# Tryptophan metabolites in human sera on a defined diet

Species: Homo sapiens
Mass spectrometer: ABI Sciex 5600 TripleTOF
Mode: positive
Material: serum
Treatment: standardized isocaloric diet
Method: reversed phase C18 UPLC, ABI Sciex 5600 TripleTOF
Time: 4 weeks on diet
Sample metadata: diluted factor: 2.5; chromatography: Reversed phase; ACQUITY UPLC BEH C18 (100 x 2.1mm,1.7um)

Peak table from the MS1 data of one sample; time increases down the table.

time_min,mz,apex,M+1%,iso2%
8.66,101.068,9.4e1,-,-
8.66,118.133,6.8e1,-,-
8.70,215.082,4.8e2,-,-
8.70,119.097,1.4e2,-,-
8.70,135.129,1.1e2,-,-
8.70,109.075,9.6e1,-,-
8.74,165.144,6.5e2,-,-
8.74,195.121,3.6e2,-,-
8.74,182.172,3.2e2,-,-
8.74,95.093,2.8e2,-,-
8.74,255.149,2.8e2,-,-
8.74,336.277,1.9e2,-,-
8.74,163.127,1.5e2,-,-
8.74,203.128,1.4e2,-,-
8.78,225.135,8.8e2,-,-
8.78,139.125,8.7e2,-,-
8.78,253.170,8.3e2,-,-
8.78,121.112,5.9e2,-,-
8.78,305.197,5.1e2,-,-
8.78,375.280,5.0e2,-,-
8.78,225.175,3.1e2,-,-
8.78,392.333,2.3e2,-,-
8.78,271.146,2.2e2,-,-
8.78,167.123,2.2e2,-,-
8.78,234.009,2.1e2,-,-
8.78,140.082,2.1e2,-,-
8.78,261.158,2.0e2,-,-
8.78,279.190,2.0e2,-,-
8.78,235.160,1.8e2,-,-
8.78,355.152,1.5e2,-,-
8.78,105.080,1.5e2,-,-
8.78,197.175,1.3e2,-,-
8.78,157.101,1.3e2,-,-
8.78,197.106,1.2e2,-,-
8.78,393.343,1.2e2,-,-
8.78,223.195,1.1e2,-,-
8.78,151.090,1.1e2,-,-
8.78,261.178,9.2e1,-,-
8.78,129.983,8.4e1,-,-
8.82,295.186,1.0e3,-,-
8.82,213.171,3.5e2,-,-
8.82,233.105,2.3e2,-,-
8.82,403.142,1.8e2,-,-
8.86,229.066,1.7e2,-,-
8.86,184.903,7.6e1,-,-
8.89,315.214,6.3e2,-,-
8.89,235.195,4.0e2,-,-
8.89,170.135,3.9e2,-,-
8.89,203.071,2.7e2,-,-
8.89,263.157,1.6e2,-,-
8.89,91.513,8.6e1,-,-
8.93,209.138,3.6e2,-,-
8.93,305.191,1.7e2,-,-
8.93,258.916,1.5e2,-,-
8.97,253.169,5.7e2,-,-
8.97,155.122,3.9e2,-,-
8.97,297.203,2.8e2,-,-
8.97,199.118,2.5e2,-,-
8.97,234.119,1.2e2,-,-
8.97,183.121,8.7e1,-,-
9.01,273.200,1.1e3,-,-
9.01,124.976,9.4e2,-,-
9.01,186.078,8.5e2,-,-
9.01,419.311,5.5e2,41,-
9.01,126.974,5.3e2,-,-
9.01,299.116,4.7e2,-,-
9.01,239.116,4.3e2,-,-
9.01,100.965,4.0e2,-,-
9.01,190.953,3.7e2,-,-
9.01,208.966,3.1e2,-,-
9.01,198.170,2.9e2,-,-
9.01,186.169,2.7e2,-,-
9.01,343.246,2.7e2,-,-
9.01,141.002,2.4e2,-,-
9.01,359.213,2.4e2,-,-
9.01,397.329,2.4e2,-,-
9.01,97.962,2.3e2,-,-
9.01,252.130,2.2e2,-,-
9.01,140.106,2.1e2,-,-
9.01,237.138,2.0e2,-,-
9.01,175.996,1.9e2,-,-
9.01,171.014,1.9e2,-,-
9.01,138.992,1.8e2,-,-
9.01,203.075,1.7e2,-,-
9.01,293.170,1.7e2,-,-
9.01,191.955,1.6e2,-,-
9.01,208.154,1.6e2,-,-
9.01,214.203,1.5e2,-,-
9.01,172.010,1.4e2,-,-
9.01,167.126,1.3e2,-,-
9.01,175.130,1.3e2,-,-
9.01,110.069,1.2e2,-,-
9.01,120.092,1.1e2,-,-
9.01,132.016,1.0e2,-,-
9.01,166.104,9.3e1,-,-
9.01,239.153,9.1e1,-,-
9.01,81.944,9.0e1,-,-
9.01,196.933,8.9e1,-,-
9.01,145.049,8.7e1,-,-
9.01,219.126,8.7e1,-,-
9.01,188.074,8.6e1,-,-
9.01,213.054,7.9e1,-,-
9.01,110.018,7.7e1,-,-
9.01,124.052,7.6e1,-,-
9.01,225.283,7.2e1,-,-
9.01,118.134,6.1e1,-,-
9.05,240.184,1.3e3,-,-
9.05,139.125,1.2e3,-,-
9.05,147.131,1.1e3,-,-
9.05,95.093,4.9e2,-,-
9.05,85.072,4.6e2,-,-
9.05,129.081,3.9e2,-,-
9.05,121.111,3.8e2,-,-
9.05,81.076,3.1e2,-,-
9.05,157.137,3.0e2,-,-
9.05,137.145,3.0e2,-,-
9.05,245.250,2.9e2,-,-
9.05,91.061,2.4e2,-,-
9.05,123.128,1.8e2,-,-
9.05,128.982,1.5e2,-,-
9.05,105.079,1.4e2,-,-
9.09,155.096,2.5e2,-,-
9.09,171.095,2.1e2,-,-
9.09,74.942,1.4e2,-,-
9.12,237.174,2.9e2,-,-
9.12,167.934,1.8e2,-,-
9.12,262.886,9.1e1,-,-
9.16,341.199,1.5e2,-,-
9.16,302.175,1.4e2,-,-
9.16,172.117,1.0e2,-,-
9.16,102.962,9.1e1,-,-
9.16,101.068,8.2e1,-,-
9.16,132.975,7.9e1,-,-
9.20,119.096,7.8e2,-,-
9.20,358.302,6.0e2,-,-
9.20,236.964,2.6e2,-,-
9.20,197.138,2.1e2,-,-
9.20,165.107,1.2e2,-,-
9.20,213.137,1.2e2,-,-
9.20,131.980,1.2e2,-,-
9.24,270.238,5.9e2,-,-
9.24,359.246,4.7e2,-,-
9.24,173.097,4.4e2,-,-
9.24,97.973,4.3e2,-,-
9.24,281.169,3.9e2,-,-
9.24,114.981,3.5e2,-,-
9.24,267.189,3.0e2,-,-
9.24,224.093,2.0e2,-,-
9.24,186.006,2.0e2,-,-
9.24,441.359,1.9e2,-,-
9.24,271.189,1.8e2,-,-
9.24,132.078,1.5e2,-,-
9.24,155.018,1.4e2,-,-
9.24,243.912,1.3e2,-,-
9.24,181.102,1.3e2,-,-
9.24,133.113,1.2e2,-,-
9.24,127.090,1.1e2,-,-
9.24,138.000,9.4e1,-,-
9.24,185.004,8.8e1,-,-
9.24,370.399,8.2e1,-,-
9.28,339.308,9.7e2,-,-
9.28,271.234,6.0e2,-,-
9.28,379.302,5.1e2,33,-
9.28,233.143,2.5e2,-,-
9.28,241.172,2.1e2,-,-
9.28,267.153,1.7e2,-,-
9.28,53.847,1.1e2,-,-
9.28,144.080,7.4e1,-,-
9.28,86.066,6.1e1,-,-
9.32,463.348,7.1e2,-,-
9.32,145.944,6.5e2,-,-
9.32,172.151,5.0e2,-,-
9.32,143.974,4.2e2,-,-
9.32,219.199,3.9e2,-,-
9.32,213.172,3.8e2,-,-
9.32,170.136,3.5e2,-,-
9.32,55.937,3.1e2,-,-
9.32,325.200,3.1e2,-,-
9.32,109.111,2.9e2,-,-
9.32,142.980,2.8e2,-,-
9.32,311.182,2.4e2,-,-
9.32,280.187,2.4e2,-,-
9.32,384.344,2.2e2,-,-
9.32,85.001,1.6e2,-,-
9.32,137.074,1.5e2,-,-
9.32,136.125,1.5e2,-,-
9.32,303.919,1.2e2,-,-
9.32,67.033,1.2e2,-,-
9.32,68.998,1.2e2,-,-
9.32,144.997,1.0e2,-,-
9.32,131.963,9.8e1,-,-
9.32,90.953,9.5e1,-,-
9.32,82.020,7.7e1,-,-
9.32,130.098,7.3e1,-,-
9.35,273.202,1.2e3,-,-
9.35,255.187,7.4e2,-,-
9.35,156.155,1.6e2,-,-
9.35,167.090,1.4e2,-,-
9.35,135.129,1.3e2,-,-
9.43,115.049,6.4e2,-,-
9.43,241.168,2.6e2,-,-
9.43,279.240,2.5e2,-,-
9.43,87.051,2.4e2,-,-
9.47,209.139,1.2e3,-,-
9.47,270.237,5.8e2,24,-
9.47,253.171,4.7e2,-,-
9.47,315.214,3.7e2,-,-
9.47,172.995,2.3e2,-,-
9.47,293.172,2.2e2,-,-
9.47,197.173,2.0e2,-,-
9.47,417.296,1.6e2,-,-
9.47,308.198,1.6e2,-,-
9.47,413.317,1.6e2,-,-
9.47,217.884,1.6e2,-,-
9.47,327.184,1.5e2,-,-
9.47,301.175,1.4e2,-,-
9.47,170.111,1.3e2,-,-
9.47,158.170,1.3e2,-,-
9.47,135.958,1.1e2,-,-
9.47,126.066,1.1e2,-,-
9.47,333.108,1.1e2,-,-
9.47,179.160,1.0e2,-,-
9.47,277.170,8.6e1,-,-
9.47,96.053,6.7e1,-,-
9.51,252.225,2.3e2,-,-
9.51,116.983,1.0e2,-,-
9.51,403.282,1.0e2,-,-
9.51,309.204,7.6e1,-,-
9.55,369.319,7.8e2,-,-
9.55,261.162,2.2e2,-,-
9.55,56.968,2.1e2,-,-
9.55,305.195,1.5e2,-,-
9.55,145.064,1.2e2,-,-
9.55,225.984,1.0e2,-,-
9.55,113.045,9.7e1,-,-
9.55,140.001,9.4e1,-,-
9.55,186.004,8.0e1,-,-
9.55,154.982,6.5e1,-,-
9.58,283.223,1.1e3,-,-
9.58,232.162,6.0e2,-,-
9.58,126.974,5.3e2,-,-
9.58,195.157,3.6e2,-,-
9.58,250.170,3.3e2,-,-
9.58,369.235,2.5e2,-,-
9.58,310.237,1.9e2,-,-
9.58,249.138,1.6e2,-,-
9.58,346.264,1.2e2,-,-
9.58,171.096,1.1e2,-,-
9.58,74.065,7.1e1,-,-
9.62,156.118,1.1e2,-,-
9.62,253.207,9.7e1,-,-
9.62,200.094,8.7e1,-,-
9.62,115.101,8.4e1,-,-
9.66,155.122,8.0e2,-,-
9.66,69.999,3.3e2,-,-
9.66,195.120,2.9e2,-,-
9.66,137.108,2.3e2,-,-
9.66,123.066,1.6e2,-,-
9.66,187.079,1.6e2,-,-
9.66,237.177,1.3e2,-,-
9.66,143.096,7.0e1,-,-
9.70,355.151,1.2e3,-,-
9.70,117.945,1.0e3,-,-
9.70,111.090,5.3e2,-,-
9.70,352.288,4.9e2,-,-
9.70,194.136,4.9e2,-,-
9.70,357.263,4.9e2,-,-
9.70,205.108,3.7e2,-,-
9.70,83.092,3.4e2,-,-
9.70,139.089,3.2e2,-,-
9.70,145.968,2.9e2,-,-
9.70,279.191,2.9e2,-,-
9.70,251.156,2.8e2,-,-
9.70,235.158,2.7e2,-,-
9.70,309.210,2.7e2,-,-
9.70,392.333,2.5e2,-,-
9.70,197.935,2.3e2,-,-
9.70,331.251,2.3e2,-,-
9.70,211.154,2.3e2,-,-
9.70,203.076,2.2e2,-,-
9.70,151.091,1.8e2,-,-
9.70,107.959,1.6e2,-,-
9.70,291.194,1.5e2,-,-
9.70,188.073,1.5e2,-,-
9.70,87.949,1.4e2,-,-
9.70,155.018,1.4e2,-,-
9.70,142.100,1.4e2,-,-
9.70,109.075,1.3e2,-,-
9.70,183.123,1.3e2,-,-
9.70,219.128,1.2e2,-,-
9.70,102.962,1.2e2,-,-
9.70,327.117,1.2e2,-,-
9.70,249.175,1.0e2,-,-
9.70,209.963,9.9e1,-,-
9.70,83.946,9.4e1,-,-
9.70,102.100,9.1e1,-,-
9.70,198.171,9.0e1,-,-
9.70,115.950,7.8e1,-,-
9.74,229.169,1.2e3,16,-
9.74,197.102,3.9e2,-,-
9.74,191.126,2.3e2,-,-
9.74,269.203,1.4e2,-,-
9.74,133.942,8.5e1,-,-
9.74,275.194,8.5e1,-,-
9.74,138.000,6.6e1,-,-
9.78,156.981,2.6e2,-,-
9.78,237.136,1.9e2,-,-
9.78,154.138,1.3e2,-,-
9.78,171.165,1.0e2,-,-
9.78,182.982,9.6e1,-,-
9.78,301.108,9.1e1,-,-
9.78,128.083,9.0e1,-,-
9.78,224.095,7.5e1,-,-
9.78,111.054,5.7e1,-,-
9.81,285.201,9.9e2,-,-
9.81,84.003,2.4e2,-,-
9.81,165.107,1.4e2,-,-
9.81,225.940,6.8e1,-,-
9.81,351.220,6.5e1,-,-
9.85,380.338,5.8e2,-,-
9.85,262.888,2.1e2,-,-
9.85,175.996,1.6e2,-,-
9.85,285.165,1.5e2,-,-
9.85,128.982,1.5e2,-,-
9.85,208.155,1.0e2,-,-
9.85,99.958,9.1e1,-,-
9.85,135.057,7.1e1,-,-
9.89,139.124,5.7e2,-,-
9.89,353.359,1.6e2,-,-
9.89,277.175,1.3e2,-,-
9.89,86.066,6.2e1,-,-
9.93,208.965,4.0e2,-,-
9.93,281.170,3.4e2,-,-
9.93,207.124,2.4e2,-,-
9.93,269.209,2.1e2,-,-
9.93,196.191,1.9e2,-,-
9.93,268.135,1.9e2,-,-
9.93,167.934,1.5e2,-,-
9.93,141.104,1.4e2,-,-
9.93,133.113,1.4e2,-,-
9.93,247.121,1.3e2,-,-
9.93,182.980,1.2e2,-,-
9.93,167.124,1.2e2,-,-
9.93,123.128,1.0e2,-,-
9.93,201.101,8.0e1,-,-
9.97,197.174,1.3e3,-,-
9.97,179.161,7.0e2,-,-
9.97,226.205,6.1e2,-,-
9.97,161.148,5.4e2,-,-
9.97,95.093,4.1e2,-,-
9.97,55.012,2.9e2,-,-
9.97,108.090,2.6e2,-,-
9.97,157.137,2.2e2,-,-
9.97,70.996,1.4e2,-,-
9.97,307.188,1.4e2,-,-
10.01,185.136,1.3e3,-,-
10.01,125.107,5.5e2,-,-
10.01,153.107,4.2e2,-,-
10.01,135.093,2.0e2,-,-
10.04,199.154,1.1e3,-,-
10.04,223.193,6.8e2,-,-
10.04,253.170,6.1e2,-,-
10.04,153.142,4.5e2,-,-
10.04,135.130,3.6e2,-,-
10.04,315.218,3.6e2,-,-
10.04,355.215,3.0e2,-,-
10.04,170.135,1.9e2,-,-
10.04,181.141,1.4e2,-,-
10.04,132.016,8.5e1,-,-
10.04,135.958,7.6e1,-,-
10.08,195.933,6.0e2,-,-
10.08,117.970,5.5e2,-,-
10.08,243.912,3.0e2,-,-
10.08,90.514,2.2e2,-,-
10.08,218.133,1.8e2,-,-
10.08,275.196,1.7e2,-,-
10.08,228.225,1.4e2,-,-
10.08,158.134,1.4e2,-,-
10.08,165.146,1.2e2,-,-
10.08,100.084,1.1e2,-,-
10.08,91.512,1.1e2,-,-
10.08,271.185,9.3e1,-,-
10.08,139.088,8.9e1,-,-
10.12,353.323,9.7e2,-,-
10.12,98.969,9.0e2,-,-
10.12,310.200,2.5e2,-,-
10.12,97.962,2.4e2,-,-
10.12,104.017,1.8e2,-,-
10.12,250.207,1.1e2,-,-
10.12,311.214,8.5e1,-,-
10.12,56.015,6.0e1,-,-
10.16,84.051,1.9e2,-,-
10.16,401.265,1.8e2,-,-
10.16,218.953,1.2e2,-,-
10.16,270.309,1.2e2,-,-
10.16,84.951,1.0e2,-,-
10.16,184.905,9.6e1,-,-
10.16,79.005,8.4e1,-,-
10.20,340.214,1.2e3,-,-
10.20,172.151,9.8e2,-,-
